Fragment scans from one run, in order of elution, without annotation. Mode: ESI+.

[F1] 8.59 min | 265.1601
(101.0413,7);
(103.0536,9);
(104.0493,8);
(105.0323,21);
(114.0896,8);
(115.0531,9);
(118.0634,15);
(120.0411,6);
(120.0816,34);
(121.0632,6);
(128.0613,7);
(130.0652,6);
(133.0099,100);
(134.0131,28);
(135.0256,24);
(140.0477,6);
(157.0871,10);
(161.0061,10);
(188.0168,7);
(192.0894,6);
(216.0830,6);
(217.0865,10);
(220.1080,10);
(234.0912,6);
(244.0791,89);
(245.0824,21);
(262.0897,25);
(263.1164,7)

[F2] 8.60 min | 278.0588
(105.0321,40);
(115.0537,18);
(118.1053,21);
(124.1106,17);
(130.0639,28);
(133.0102,86);
(134.0130,19);
(144.0805,57);
(145.0836,57);
(146.0088,25);
(155.0570,19);
(174.0311,19);
(191.0846,79);
(192.0926,100);
(193.0965,18);
(197.0580,18);
(200.1050,38);
(202.0776,27);
(203.0845,41);
(204.0955,23);
(205.0968,30);
(219.0760,17);
(220.0910,88);
(233.1096,18);
(235.1159,23);
(253.0405,41);
(254.0471,21);
(261.1014,18)

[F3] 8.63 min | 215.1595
(103.0517,45);
(115.0536,100);
(116.0551,34);
(118.0489,22);
(128.0624,26);
(129.0674,63);
(130.0393,20);
(130.0718,33);
(131.0489,44);
(132.0826,19);
(134.9566,73);
(136.0206,25);
(140.0512,20);
(142.0641,21);
(142.9839,34);
(143.0843,79);
(153.0678,22);
(154.0751,24);
(155.0711,23);
(158.0988,26);
(167.0743,38);
(170.0963,47);
(171.0908,20);
(184.0736,21);
(185.0561,33);
(191.0900,44);
(200.0695,26);
(201.0219,47)

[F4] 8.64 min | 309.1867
(95.0884,26);
(105.0344,44);
(105.0685,23);
(112.0775,30);
(115.0541,19);
(119.9966,19);
(133.9453,18);
(134.9565,27);
(136.9503,33);
(136.9740,100);
(140.9653,29);
(149.9859,23);
(151.0181,20);
(152.9457,32);
(153.0261,22);
(167.1088,18);
(182.0971,30);
(182.1169,24);
(184.8843,22);
(209.1168,38);
(215.0954,19);
(230.9589,22);
(238.0301,18);
(240.9997,20);
(258.0580,48);
(259.0667,21);
(259.1369,21);
(306.0574,18)

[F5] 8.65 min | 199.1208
(98.0587,58);
(99.9760,12);
(100.0743,24);
(103.0736,12);
(107.0102,12);
(107.0848,18);
(109.9437,14);
(112.0199,13);
(114.9509,16);
(117.9337,14);
(124.0431,12);
(124.1107,51);
(124.9669,14);
(125.1167,14);
(126.0410,12);
(128.0604,28);
(134.0047,18);
(136.0473,21);
(137.0797,20);
(139.0501,13);
(140.0685,12);
(154.0717,100);
(160.0254,24);
(167.9384,16);
(177.0932,12);
(178.0372,13);
(178.1317,15);
(197.1292,30)

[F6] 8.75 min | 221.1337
(103.0032,18);
(105.0330,12);
(105.9146,22);
(107.0824,12);
(116.0579,13);
(117.0577,13);
(117.0686,20);
(119.0017,12);
(120.0799,41);
(121.0285,14);
(132.0850,16);
(132.9133,13);
(132.9384,12);
(134.9564,100);
(135.0417,18);
(139.1023,12);
(140.9951,13);
(142.9725,16);
(149.0216,33);
(149.0477,17);
(164.9447,23);
(168.0887,13);
(181.9869,13);
(191.0901,14);
(192.0909,22);
(193.0950,18);
(202.0786,16);
(202.1169,14)

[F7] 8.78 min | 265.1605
(103.0600,8);
(105.0331,14);
(115.0518,8);
(117.0686,11);
(118.0639,11);
(120.0797,88);
(121.0821,16);
(134.9559,11);
(135.0412,7);
(139.9234,8);
(145.0464,11);
(165.0683,12);
(178.0803,12);
(190.0813,7);
(191.0850,46);
(204.0892,7);
(206.0957,9);
(217.0886,59);
(218.0930,32);
(219.1011,7);
(220.1125,8);
(228.0781,17);
(238.0534,9);
(244.0773,10);
(246.0915,100);
(247.0957,19);
(250.1723,7);
(262.2717,7)

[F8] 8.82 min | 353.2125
(97.0640,31);
(105.0687,29);
(120.0801,34);
(131.1175,21);
(136.9717,33);
(144.0425,37);
(155.0612,24);
(160.1120,29);
(165.0057,22);
(169.1215,31);
(183.0316,26);
(202.0357,22);
(211.1062,28);
(216.1464,24);
(218.9189,24);
(234.0872,27);
(255.0927,33);
(280.1001,25);
(281.0924,26);
(282.1032,86);
(306.1231,42);
(307.1295,22);
(310.0984,100);
(311.0851,77);
(312.0833,27);
(315.6732,29);
(323.1721,22);
(350.1941,22)

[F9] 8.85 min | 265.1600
(100.0752,11);
(103.0520,16);
(105.0323,32);
(107.0481,9);
(107.0838,11);
(120.0797,100);
(122.0838,10);
(127.9662,12);
(134.9576,18);
(144.0436,13);
(146.1170,20);
(152.0699,14);
(159.0107,9);
(160.9995,10);
(162.9858,10);
(191.0807,9);
(192.0950,9);
(211.0630,13);
(217.0883,29);
(218.0951,22);
(228.0781,9);
(235.1008,13);
(246.0908,43);
(247.0954,9);
(262.0320,9);
(262.1310,9);
(263.1193,10);
(263.2555,11)

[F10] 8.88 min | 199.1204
(95.0598,20);
(96.9344,27);
(97.9676,20);
(98.0442,24);
(98.0587,100);
(100.0747,28);
(105.0331,23);
(105.0696,19);
(111.0724,15);
(118.0668,15);
(120.0819,14);
(121.9128,12);
(124.0741,18);
(124.1195,28);
(126.0783,17);
(127.0513,18);
(128.0606,18);
(129.0669,13);
(130.9740,12);
(132.0625,13);
(136.0471,16);
(151.0862,12);
(154.0497,13);
(154.0734,29);
(167.0732,13);
(169.1367,22);
(197.1279,15);
(199.1223,25)

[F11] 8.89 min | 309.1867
(98.9732,18);
(105.0331,18);
(106.0363,10);
(109.1002,13);
(116.0462,15);
(120.0814,12);
(130.9997,10);
(136.9737,60);
(152.9443,22);
(154.0650,20);
(163.9535,13);
(164.9902,12);
(166.9837,10);
(169.0790,12);
(175.0299,10);
(177.0741,10);
(178.0736,16);
(180.0854,16);
(181.0877,12);
(182.0965,27);
(183.1058,39);
(209.1181,15);
(220.0996,10);
(259.1346,11);
(259.1593,12);
(266.1901,100);
(267.1943,24);
(288.1361,10)

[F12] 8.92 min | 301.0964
(103.0202,9);
(120.0789,15);
(129.0678,16);
(134.9550,17);
(143.0724,14);
(144.0806,93);
(154.0649,39);
(156.0807,21);
(169.0757,9);
(170.0840,9);
(171.0918,100);
(172.0764,55);
(173.0793,8);
(181.0893,8);
(182.0844,8);
(183.0936,10);
(196.1005,10);
(199.0871,47);
(207.0908,21);
(209.1074,17);
(212.0938,13);
(221.1074,13);
(222.1124,10);
(225.1023,45);
(226.1055,10);
(255.0956,16);
(273.1066,60);
(274.1095,11)

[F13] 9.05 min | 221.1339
(95.0477,21);
(96.0882,12);
(103.0057,14);
(103.0541,34);
(105.0325,71);
(105.0709,13);
(106.9239,16);
(118.0640,19);
(120.0794,39);
(121.0619,12);
(133.1007,18);
(134.9550,100);
(142.0919,14);
(143.0892,32);
(145.0872,19);
(149.0205,22);
(160.0760,49);
(160.1230,19);
(161.1054,15);
(162.9466,32);
(163.0556,18);
(165.0602,12);
(166.0712,13);
(168.9619,23);
(177.1023,15);
(184.1691,13);
(190.0762,14);
(205.1021,24)

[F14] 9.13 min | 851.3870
(133.0856,2);
(437.1931,100);
(438.1967,24);
(439.2005,4);
(624.3714,15);
(625.3741,6)

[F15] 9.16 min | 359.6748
(104.0521,10);
(107.0481,74);
(108.0536,11);
(129.0985,13);
(130.0853,74);
(134.9776,10);
(147.1143,20);
(148.1153,15);
(154.0265,10);
(178.0711,11);
(191.0808,12);
(199.0422,11);
(205.0903,19);
(220.0883,11);
(231.0343,10);
(259.1435,14);
(277.1257,10);
(278.1204,13);
(282.0517,11);
(299.1622,12);
(311.6663,15);
(320.6725,60);
(321.1722,15);
(329.6787,100);
(330.1797,38);
(330.6813,13);
(338.6829,41);
(339.1824,36)

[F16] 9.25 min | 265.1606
(97.9664,14);
(103.0537,41);
(105.0349,23);
(105.0678,14);
(108.0802,29);
(112.9571,11);
(118.0710,10);
(119.0498,13);
(119.0845,20);
(120.0804,100);
(121.0837,34);
(130.9994,14);
(137.0122,11);
(143.9818,15);
(144.0796,31);
(145.0440,11);
(147.0394,11);
(152.0154,11);
(152.0747,18);
(153.0179,15);
(163.9588,14);
(171.0944,14);
(192.0956,18);
(196.0784,11);
(219.0553,16);
(238.1436,14);
(241.1346,22);
(255.0976,11)

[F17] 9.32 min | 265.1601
(112.0947,11);
(118.0651,10);
(120.0801,100);
(121.0838,11);
(125.9682,8);
(130.0636,14);
(131.9954,10);
(134.9555,13);
(139.0315,8);
(144.0545,10);
(151.1118,11);
(152.0732,11);
(153.0730,10);
(154.0648,10);
(156.9041,9);
(157.0808,9);
(170.0584,11);
(171.0940,8);
(172.0751,13);
(178.0778,8);
(180.1006,19);
(180.1164,9);
(183.1043,8);
(190.9590,8);
(199.0878,26);
(204.0919,8);
(220.0889,10);
(241.1335,24)

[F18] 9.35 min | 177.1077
(96.0087,16);
(96.0788,13);
(97.9957,17);
(100.0269,31);
(101.0019,100);
(101.9488,18);
(107.0565,17);
(110.0709,15);
(110.0945,16);
(110.9389,13);
(112.0940,21);
(113.0674,25);
(113.9637,13);
(116.0061,18);
(117.0662,26);
(120.0683,23);
(128.0462,13);
(128.0637,17);
(128.1403,13);
(129.0435,30);
(129.0697,18);
(130.0627,19);
(131.9978,17);
(134.9768,15);
(135.0898,28);
(149.1057,14);
(155.0706,13);
(164.1068,22)

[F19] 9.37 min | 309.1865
(98.0828,42);
(101.0020,40);
(107.0733,34);
(111.0909,47);
(112.0479,31);
(116.0487,46);
(116.9666,30);
(119.0028,52);
(120.0814,34);
(129.0504,35);
(130.0632,48);
(131.0489,32);
(136.9731,100);
(139.0331,51);
(140.9982,30);
(143.0846,40);
(152.9466,31);
(182.0945,31);
(182.1598,36);
(186.9435,31);
(192.0076,33);
(211.1468,39);
(213.0911,36);
(236.1803,46);
(291.2801,41);
(294.2775,72);
(295.2837,30);
(306.2227,41)

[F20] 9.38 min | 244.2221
(95.0844,100);
(96.0864,11);
(98.0594,14);
(99.0789,8);
(105.0315,6);
(105.0699,7);
(107.0833,16);
(109.1015,37);
(110.1030,7);
(115.0533,6);
(119.0848,7);
(120.0807,18);
(128.0632,6);
(152.0555,5);
(153.0663,7);
(154.0760,9);
(155.0622,10);
(166.9984,5);
(168.9182,11);
(170.0631,6);
(170.9155,10);
(198.0576,9);
(226.2154,68);
(226.2463,7);
(227.2004,44);
(228.2032,8);
(241.1041,7);
(241.1311,6)

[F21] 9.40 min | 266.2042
(95.0848,28);
(97.9683,35);
(98.9738,16);
(99.0100,13);
(105.0332,48);
(105.0582,13);
(109.1005,30);
(117.0218,13);
(118.0656,14);
(120.0803,100);
(121.0096,13);
(121.0842,15);
(124.0762,22);
(134.9549,16);
(142.9917,17);
(144.0447,26);
(145.0648,12);
(152.0701,23);
(162.9489,13);
(169.0531,16);
(174.9937,13);
(192.0875,12);
(193.1321,13);
(203.0812,20);
(207.0118,12);
(222.0115,13);
(222.0568,14);
(255.9624,16)

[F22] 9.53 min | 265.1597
(95.0838,23);
(96.0203,14);
(104.0452,17);
(105.0277,15);
(108.0822,13);
(116.9833,14);
(120.0797,75);
(121.0097,100);
(121.0662,18);
(121.0996,15);
(126.9795,46);
(130.0609,19);
(134.9787,18);
(135.0234,14);
(138.9720,13);
(146.9458,18);
(150.9508,14);
(152.0688,21);
(167.0486,14);
(179.0581,14);
(180.0341,15);
(185.0495,16);
(191.0870,32);
(200.0895,19);
(207.0696,16);
(223.0997,36);
(234.0685,16);
(241.1123,16)

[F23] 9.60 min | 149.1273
(95.0841,22);
(96.0515,8);
(101.0252,16);
(101.9191,13);
(101.9987,11);
(102.0444,36);
(102.9275,9);
(103.0532,100);
(104.0581,12);
(105.0435,13);
(105.0687,52);
(106.0447,15);
(106.0643,17);
(107.0842,57);
(107.8804,11);
(108.0910,12);
(109.0644,11);
(109.0764,12);
(111.0362,10);
(117.9172,7);
(118.0628,10);
(119.0074,13);
(119.0854,20);
(123.0909,15);
(130.0644,14);
(131.0471,23);
(135.1039,16);
(149.1290,9)

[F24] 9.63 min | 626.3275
(102.0664,10);
(115.0751,1);
(117.0899,6);
(118.0919,1);
(120.0789,1);
(124.0797,11);
(131.0712,1);
(133.0854,15);
(134.0885,1);
(144.0762,4);
(146.0934,4);
(155.0995,3);
(166.0896,4);
(168.1065,3);
(175.1337,2);
(177.1122,7);
(188.1028,2);
(190.1201,1);
(199.0930,1);
(199.1247,1);
(210.1162,1);
(221.1387,1);
(232.1287,1);
(582.3576,2);
(583.3590,1);
(598.3404,2);
(599.3391,1);
(626.3334,100)

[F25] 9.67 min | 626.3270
(99.0799,2);
(102.0665,19);
(113.0579,1);
(115.0750,2);
(117.0900,6);
(124.0797,19);
(131.0688,2);
(133.0852,29);
(134.0887,1);
(144.0765,5);
(146.0937,9);
(155.0986,4);
(166.0898,4);
(168.1076,3);
(175.0962,1);
(177.1119,10);
(188.1029,3);
(190.1208,1);
(199.1255,2);
(210.1150,2);
(212.1350,1);
(221.1171,1);
(221.1385,2);
(232.1289,2);
(582.3586,1);
(598.3386,2);
(599.3432,1);
(626.3334,100)

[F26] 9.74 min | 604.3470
(99.0791,12);
(102.0663,76);
(111.0721,5);
(115.0745,12);
(117.0902,19);
(120.0798,7);
(124.0799,53);
(131.0699,7);
(133.0852,100);
(134.0887,8);
(144.0763,21);
(146.0931,32);
(155.0983,13);
(157.1223,8);
(166.0898,16);
(168.1068,9);
(177.1123,35);
(188.1039,13);
(190.1198,7);
(213.1600,6);
(221.1379,7);
(231.1161,7);
(232.1301,5);
(233.1653,6);
(251.1215,6);
(261.1597,12);
(279.1155,9);
(392.2006,7)

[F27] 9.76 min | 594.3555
(99.0792,16);
(102.0663,65);
(111.0722,7);
(113.0588,5);
(115.0747,9);
(117.0900,23);
(122.0639,3);
(124.0797,58);
(131.0701,5);
(133.0853,100);
(134.0887,6);
(144.0764,17);
(146.0930,24);
(155.0988,11);
(157.1221,6);
(166.0899,15);
(168.1067,11);
(175.0965,4);
(177.1121,33);
(178.1151,3);
(188.1032,10);
(190.1197,3);
(199.1248,5);
(210.1159,6);
(221.1375,4);
(232.1291,6);
(254.1435,3);
(594.3608,73)

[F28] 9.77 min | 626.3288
(99.0793,13);
(102.0664,72);
(111.0720,4);
(113.0589,5);
(115.0747,8);
(117.0903,21);
(124.0798,61);
(131.0695,6);
(133.0852,100);
(134.0888,5);
(144.0765,27);
(146.0932,32);
(155.0988,17);
(157.1223,7);
(166.0900,20);
(168.1067,10);
(177.1121,42);
(178.1155,3);
(188.1034,10);
(190.1201,5);
(199.1263,5);
(210.1160,8);
(221.1379,7);
(232.1293,4);
(265.1449,3);
(279.8190,3);
(624.0247,4);
(626.3339,18)

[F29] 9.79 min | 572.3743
(99.0800,9);
(102.0666,76);
(111.0713,5);
(113.0582,6);
(115.0746,9);
(117.0894,30);
(120.0795,10);
(124.0798,64);
(131.0700,6);
(133.0855,100);
(134.0895,4);
(144.0762,21);
(146.0933,34);
(155.0985,12);
(157.1241,6);
(166.0903,16);
(168.1073,11);
(177.1122,42);
(188.1035,8);
(190.1196,8);
(199.0917,5);
(210.1171,7);
(221.1387,6);
(227.1750,4);
(233.1632,4);
(261.1599,6);
(360.2316,3);
(525.2936,3)

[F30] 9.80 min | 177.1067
(97.0788,15);
(101.0025,100);
(103.0530,39);
(105.0446,20);
(107.0697,14);
(108.9947,18);
(115.0734,12);
(116.0028,15);
(116.0566,18);
(116.9670,11);
(117.0683,20);
(119.9322,19);
(120.9387,15);
(121.0830,9);
(128.0602,26);
(129.0690,13);
(129.9267,20);
(130.0667,12);
(135.0903,25);
(136.0988,10);
(138.9082,15);
(139.1264,17);
(144.0436,16);
(146.0529,13);
(146.9527,10);
(150.1064,12);
(163.0910,12);
(165.0205,11)

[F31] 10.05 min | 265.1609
(95.0841,10);
(98.9833,100);
(103.0528,12);
(104.0486,73);
(105.0327,5);
(108.1180,5);
(117.0562,7);
(120.0428,13);
(120.0800,26);
(121.0827,8);
(122.0562,7);
(128.0485,9);
(128.0629,6);
(129.0452,8);
(130.9957,6);
(131.0483,8);
(134.9571,6);
(144.0454,5);
(145.0839,5);
(152.0761,11);
(178.0805,7);
(179.0844,6);
(205.0907,8);
(206.0957,18);
(234.0909,30);
(235.0943,7);
(241.8849,6);
(244.0558,6)

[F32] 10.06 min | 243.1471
(98.0584,32);
(108.1141,15);
(120.0786,100);
(122.9361,18);
(125.0704,15);
(126.0421,18);
(128.0550,25);
(139.9236,20);
(142.0646,16);
(143.0361,20);
(143.0863,30);
(145.9972,19);
(154.0735,82);
(155.0483,16);
(155.9964,18);
(156.0758,20);
(158.0271,18);
(162.9725,22);
(165.0719,41);
(166.8806,22);
(166.9946,17);
(183.9903,25);
(185.1157,16);
(195.0312,19);
(200.1019,25);
(226.0778,22);
(226.1482,15);
(240.0718,16)

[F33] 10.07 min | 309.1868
(95.0456,20);
(116.9687,22);
(119.0029,19);
(130.0652,23);
(136.9732,100);
(141.9724,20);
(149.1326,21);
(152.0659,38);
(154.9443,22);
(154.9844,19);
(156.9483,19);
(159.0793,24);
(175.0347,73);
(182.1531,24);
(195.1409,20);
(199.1243,25);
(221.1306,33);
(223.1386,21);
(223.9404,22);
(225.1083,27);
(241.1536,24);
(245.1414,44);
(259.1544,27);
(260.1682,20);
(263.1039,22);
(294.3150,22);
(297.6951,31);
(306.2938,20)

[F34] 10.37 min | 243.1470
(98.0582,50);
(100.9313,13);
(103.0523,14);
(108.9989,17);
(114.0544,13);
(116.9689,10);
(117.9158,12);
(118.9963,11);
(120.0797,100);
(123.0399,12);
(126.0377,11);
(131.0023,10);
(138.9185,13);
(151.0546,15);
(153.0745,13);
(153.8931,15);
(154.0727,56);
(155.0561,13);
(155.8970,10);
(162.9709,22);
(165.0661,13);
(184.9312,11);
(190.9800,17);
(192.8506,12);
(195.0252,12);
(211.1022,12);
(216.0618,11);
(217.1751,11)

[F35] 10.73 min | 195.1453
(95.0888,15);
(96.0428,20);
(97.0216,10);
(98.0583,28);
(99.0630,10);
(104.9087,12);
(105.0683,29);
(107.0483,65);
(108.0777,24);
(108.0918,12);
(109.0737,17);
(119.9494,13);
(121.0731,25);
(123.0072,11);
(125.1133,28);
(132.0406,19);
(134.0941,11);
(135.0673,15);
(139.0061,17);
(142.0976,11);
(149.1080,14);
(151.1221,18);
(154.0728,100);
(164.1052,33);
(167.0752,11);
(169.1333,11);
(169.1530,11);
(192.1194,11)

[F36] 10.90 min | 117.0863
(96.0765,88);
(96.6858,50);
(114.1491,100)

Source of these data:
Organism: Photorhabdus or Xenorhabdus
MS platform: impact
Preparation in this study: Bacterial cultures grown in two media, extracted with methanol, analysed by LC-MS/MS on a Bruker impact qTOF.
Run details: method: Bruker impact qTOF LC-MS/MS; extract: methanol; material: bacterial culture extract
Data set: PhotoXeno Thai screen
Accession: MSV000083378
